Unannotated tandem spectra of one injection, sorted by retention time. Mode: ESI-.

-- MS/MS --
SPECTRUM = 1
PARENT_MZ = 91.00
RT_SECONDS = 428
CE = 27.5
58.98 (5)
71.04 (11)
89.05 (5)
90.87 (100)

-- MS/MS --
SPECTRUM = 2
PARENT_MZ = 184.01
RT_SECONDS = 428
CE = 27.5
68.89 (7)
89.02 (38)
96.02 (7)
100.95 (9)
111.08 (6)
123.07 (4)
125.10 (4)
138.98 (100)
139.97 (3)
141.25 (15)
146.83 (5)
152.90 (3)
157.14 (3)
164.89 (47)
166.14 (20)
175.90 (7)

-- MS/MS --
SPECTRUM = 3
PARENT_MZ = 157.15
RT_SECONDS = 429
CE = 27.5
70.88 (1)
80.96 (1)
94.83 (1)
97.03 (1)
101.01 (2)
111.02 (2)
112.06 (3)
112.96 (10)
114.13 (2)
125.15 (1)
125.95 (2)
126.89 (2)
129.09 (2)
139.07 (9)
140.00 (1)
156.99 (100)

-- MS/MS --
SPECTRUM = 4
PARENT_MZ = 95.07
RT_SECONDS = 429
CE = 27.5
94.15 (14)
95.01 (100)

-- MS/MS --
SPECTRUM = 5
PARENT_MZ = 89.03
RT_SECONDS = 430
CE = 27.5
88.09 (9)
88.95 (100)

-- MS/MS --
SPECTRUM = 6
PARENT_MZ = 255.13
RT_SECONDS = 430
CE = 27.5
113.22 (3)
193.10 (4)
195.10 (5)
208.34 (6)
211.08 (13)
212.01 (14)
222.80 (3)
226.99 (3)
228.03 (2)
232.68 (7)
235.98 (23)
236.93 (100)
238.07 (6)
244.91 (11)
245.92 (14)
247.01 (4)
255.36 (37)

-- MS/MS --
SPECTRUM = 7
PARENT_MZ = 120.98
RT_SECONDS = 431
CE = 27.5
76.94 (4)
93.09 (1)
121.01 (100)

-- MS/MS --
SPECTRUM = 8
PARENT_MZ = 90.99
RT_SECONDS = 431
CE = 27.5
59.00 (6)
70.95 (6)
89.02 (4)
91.00 (100)

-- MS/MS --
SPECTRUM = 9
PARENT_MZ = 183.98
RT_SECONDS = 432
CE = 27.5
56.83 (7)
69.10 (12)
88.86 (37)
91.79 (2)
96.14 (4)
96.98 (4)
101.03 (11)
111.12 (3)
112.90 (4)
121.09 (3)
124.89 (13)
126.34 (5)
137.07 (3)
139.04 (100)
139.94 (3)
144.86 (4)
154.90 (3)
156.08 (4)
165.02 (70)
166.07 (2)
168.15 (4)

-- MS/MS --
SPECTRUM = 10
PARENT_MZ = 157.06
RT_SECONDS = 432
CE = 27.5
99.14 (1)
100.95 (1)
110.81 (1)
111.85 (1)
113.01 (10)
126.95 (1)
137.90 (1)
139.04 (7)
141.17 (1)
157.10 (100)

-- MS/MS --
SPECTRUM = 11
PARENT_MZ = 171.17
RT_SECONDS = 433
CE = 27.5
72.98 (1)
82.88 (2)
97.00 (1)
98.99 (1)
109.20 (2)
111.02 (1)
112.90 (4)
123.09 (1)
124.94 (3)
125.80 (2)
126.97 (32)
138.94 (3)
142.97 (1)
144.09 (2)
151.98 (3)
153.01 (25)
153.82 (3)
171.11 (100)

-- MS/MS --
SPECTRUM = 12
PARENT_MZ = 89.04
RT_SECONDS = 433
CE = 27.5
88.18 (14)
88.98 (100)

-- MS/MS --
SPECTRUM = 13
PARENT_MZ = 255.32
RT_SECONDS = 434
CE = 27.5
113.09 (3)
125.81 (7)
140.89 (3)
151.22 (2)
193.27 (6)
208.72 (7)
211.11 (10)
212.07 (3)
232.57 (11)
236.78 (100)
238.00 (12)
241.00 (2)
246.15 (40)
246.93 (35)
255.10 (23)

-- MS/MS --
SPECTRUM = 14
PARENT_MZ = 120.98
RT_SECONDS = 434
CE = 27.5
76.93 (4)
93.17 (2)
120.96 (100)

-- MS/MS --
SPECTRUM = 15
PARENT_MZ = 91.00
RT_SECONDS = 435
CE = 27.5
59.07 (6)
71.03 (8)
74.93 (1)
88.97 (2)
90.95 (100)

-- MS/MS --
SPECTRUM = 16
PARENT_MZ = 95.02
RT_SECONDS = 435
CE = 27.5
77.00 (1)
94.98 (100)

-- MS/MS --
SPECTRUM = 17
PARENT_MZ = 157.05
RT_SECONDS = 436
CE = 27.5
59.06 (1)
84.95 (2)
99.01 (2)
101.02 (2)
101.98 (1)
111.01 (2)
111.97 (1)
112.92 (9)
113.73 (2)
116.75 (1)
125.09 (2)
129.07 (1)
138.08 (1)
138.96 (4)
157.07 (100)

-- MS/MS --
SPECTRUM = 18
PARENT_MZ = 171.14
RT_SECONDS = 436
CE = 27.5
59.05 (3)
98.33 (2)
101.09 (1)
106.17 (1)
109.14 (1)
112.92 (1)
125.04 (4)
126.99 (26)
127.88 (4)
142.09 (1)
143.03 (1)
143.86 (1)
151.88 (3)
153.01 (7)
154.14 (8)
168.90 (1)
171.15 (100)

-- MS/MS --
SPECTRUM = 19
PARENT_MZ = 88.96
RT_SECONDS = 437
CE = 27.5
58.92 (1)
88.89 (100)

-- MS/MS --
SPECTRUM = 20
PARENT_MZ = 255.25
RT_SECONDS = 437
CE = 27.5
105.19 (6)
127.09 (3)
142.99 (3)
151.80 (3)
167.14 (5)
183.14 (2)
209.41 (4)
211.12 (12)
212.36 (10)
223.19 (4)
234.02 (4)
235.93 (15)
236.92 (100)
237.86 (24)
245.29 (16)
246.11 (68)
246.99 (23)
255.26 (25)

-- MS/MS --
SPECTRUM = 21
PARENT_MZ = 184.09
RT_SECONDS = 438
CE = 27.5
56.93 (18)
69.21 (5)
73.08 (5)
89.04 (86)
91.64 (5)
93.12 (21)
96.89 (11)
101.01 (8)
109.14 (7)
111.13 (4)
121.20 (38)
123.84 (4)
127.18 (4)
137.21 (22)
139.08 (100)
140.20 (6)
141.07 (36)
152.97 (9)
155.17 (24)
164.90 (64)
166.03 (6)
175.84 (4)

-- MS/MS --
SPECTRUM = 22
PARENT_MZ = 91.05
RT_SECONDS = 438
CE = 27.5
58.92 (6)
70.97 (7)
88.81 (7)
90.97 (100)

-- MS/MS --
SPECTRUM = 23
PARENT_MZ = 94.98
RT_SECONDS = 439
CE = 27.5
94.09 (13)
94.87 (100)

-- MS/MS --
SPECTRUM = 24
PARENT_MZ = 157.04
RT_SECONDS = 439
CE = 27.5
96.12 (1)
100.92 (1)
111.04 (3)
112.06 (1)
112.99 (7)
129.15 (1)
139.01 (9)
157.03 (100)

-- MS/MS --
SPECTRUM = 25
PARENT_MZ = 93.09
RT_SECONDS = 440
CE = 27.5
92.88 (100)

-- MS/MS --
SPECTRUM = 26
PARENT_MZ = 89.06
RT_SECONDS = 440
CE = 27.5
87.88 (10)
88.98 (100)

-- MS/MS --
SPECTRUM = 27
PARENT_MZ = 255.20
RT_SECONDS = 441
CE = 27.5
100.88 (6)
112.96 (2)
114.05 (3)
178.87 (5)
192.90 (4)
197.23 (4)
198.03 (2)
198.87 (7)
211.13 (53)
212.04 (5)
220.04 (5)
225.51 (23)
226.12 (3)
227.42 (6)
236.13 (65)
237.00 (100)
237.92 (25)
239.25 (5)
246.18 (31)
246.83 (19)
255.15 (43)

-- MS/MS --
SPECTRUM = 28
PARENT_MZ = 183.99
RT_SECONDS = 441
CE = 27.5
57.06 (11)
68.91 (15)
89.05 (64)
92.05 (6)
97.01 (7)
98.18 (4)
101.03 (7)
109.13 (11)
112.80 (4)
123.06 (5)
124.80 (4)
132.35 (7)
137.04 (3)
137.96 (6)
139.14 (91)
140.21 (5)
141.18 (24)
150.94 (11)
154.97 (6)
164.94 (100)
166.20 (18)
167.25 (4)

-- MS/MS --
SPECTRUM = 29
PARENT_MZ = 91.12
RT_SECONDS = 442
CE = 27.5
59.08 (6)
70.97 (10)
88.98 (4)
90.90 (100)

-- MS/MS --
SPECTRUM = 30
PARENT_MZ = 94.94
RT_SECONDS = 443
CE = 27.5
94.08 (10)
94.87 (100)

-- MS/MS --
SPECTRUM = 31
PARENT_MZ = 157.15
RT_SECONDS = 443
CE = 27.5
71.03 (1)
101.01 (1)
111.17 (4)
112.28 (5)
113.09 (9)
120.03 (1)
127.05 (2)
128.06 (1)
129.04 (4)
138.37 (1)
139.09 (3)
157.02 (100)

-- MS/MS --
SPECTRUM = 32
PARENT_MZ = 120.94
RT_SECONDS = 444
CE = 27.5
77.02 (2)
120.96 (100)

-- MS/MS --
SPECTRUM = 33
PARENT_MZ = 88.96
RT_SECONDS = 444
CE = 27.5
71.00 (1)
88.81 (100)

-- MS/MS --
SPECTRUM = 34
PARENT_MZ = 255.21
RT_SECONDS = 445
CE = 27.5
170.84 (2)
195.00 (3)
211.12 (13)
212.03 (6)
222.76 (9)
224.27 (3)
225.27 (3)
227.07 (5)
231.90 (9)
233.34 (6)
234.19 (6)
235.93 (27)
236.90 (100)
238.11 (5)
240.17 (6)
245.10 (6)
245.86 (13)
246.79 (16)
255.24 (29)

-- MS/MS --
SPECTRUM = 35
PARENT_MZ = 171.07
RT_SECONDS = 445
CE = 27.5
57.02 (1)
75.14 (3)
81.01 (1)
110.94 (2)
112.66 (1)
122.84 (1)
124.19 (2)
124.97 (5)
126.53 (5)
127.17 (23)
128.00 (2)
142.92 (1)
152.09 (5)
153.06 (19)
153.89 (2)
171.15 (100)

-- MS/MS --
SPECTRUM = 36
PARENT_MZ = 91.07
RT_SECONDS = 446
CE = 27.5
58.97 (5)
71.02 (7)
88.90 (3)
90.97 (100)

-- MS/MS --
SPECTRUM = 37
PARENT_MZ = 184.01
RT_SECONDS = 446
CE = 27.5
69.02 (26)
88.97 (57)
95.11 (6)
96.96 (9)
100.96 (19)
102.18 (16)
109.19 (12)
114.83 (12)
121.16 (12)
123.12 (7)
124.78 (20)
126.98 (11)
139.05 (100)
139.99 (30)
140.88 (8)
150.93 (9)
153.12 (22)
154.23 (8)
155.25 (11)
165.12 (66)
166.13 (21)
168.94 (9)

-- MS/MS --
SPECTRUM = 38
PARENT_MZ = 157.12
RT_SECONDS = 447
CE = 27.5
70.24 (1)
83.05 (1)
94.98 (1)
97.18 (2)
99.11 (2)
101.10 (1)
111.12 (1)
113.02 (8)
116.18 (1)
129.12 (1)
138.07 (1)
139.00 (4)
141.15 (2)
157.08 (100)

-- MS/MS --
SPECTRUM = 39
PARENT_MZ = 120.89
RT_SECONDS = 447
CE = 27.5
76.98 (4)
120.90 (100)

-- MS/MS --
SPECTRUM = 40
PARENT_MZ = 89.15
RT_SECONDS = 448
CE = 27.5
59.02 (1)
88.93 (100)

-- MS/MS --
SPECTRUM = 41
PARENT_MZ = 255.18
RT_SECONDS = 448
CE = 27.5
139.11 (2)
141.00 (7)
191.97 (2)
208.33 (3)
210.93 (16)
212.04 (8)
227.19 (4)
236.20 (58)
237.00 (100)
238.08 (18)
239.85 (11)
245.08 (6)
245.96 (33)
246.74 (11)
255.12 (43)

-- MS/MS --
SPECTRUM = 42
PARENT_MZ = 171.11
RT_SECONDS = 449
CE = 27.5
54.82 (1)
73.09 (2)
82.95 (1)
94.90 (1)
98.87 (3)
123.03 (4)
125.08 (6)
126.98 (38)
128.03 (2)
139.01 (5)
140.90 (1)
141.53 (1)
143.12 (2)
150.91 (1)
151.91 (7)
153.07 (26)
153.95 (2)
163.17 (2)
171.17 (100)

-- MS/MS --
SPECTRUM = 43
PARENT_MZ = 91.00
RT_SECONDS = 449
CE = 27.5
58.99 (6)
70.90 (8)
89.06 (6)
90.90 (100)

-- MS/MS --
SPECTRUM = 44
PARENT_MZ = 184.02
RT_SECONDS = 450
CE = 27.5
57.03 (3)
68.92 (5)
82.82 (9)
85.07 (5)
88.97 (52)
92.10 (3)
93.09 (3)
96.92 (3)
100.94 (10)
101.74 (3)
109.00 (7)
112.02 (8)
119.06 (6)
125.06 (6)
136.77 (9)
139.05 (100)
139.99 (11)
140.99 (3)
153.01 (4)
155.18 (9)
164.96 (50)
165.98 (4)

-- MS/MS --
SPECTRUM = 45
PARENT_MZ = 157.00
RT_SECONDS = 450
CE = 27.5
84.94 (1)
95.11 (2)
96.93 (1)
100.91 (1)
111.09 (1)
112.77 (8)
117.06 (2)
126.74 (2)
139.06 (7)
157.11 (100)

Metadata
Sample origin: Rattus norvegicus
Acquired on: Thermo Q Exactive Orbitrap
Preparation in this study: Brain hemisphere flash frozen in liquid nitrogen; reversed phase ACE Excel 2 C18-PFP column (100 x 2.1 mm, 2 um); Thermo Q Exactive Orbitrap, positive and negative modes.
Material: brain tissue
Method: negative mode, reversed phase C18-PFP
Sample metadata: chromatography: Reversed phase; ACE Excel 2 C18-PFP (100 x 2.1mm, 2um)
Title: Cocaine administration and withdrawal
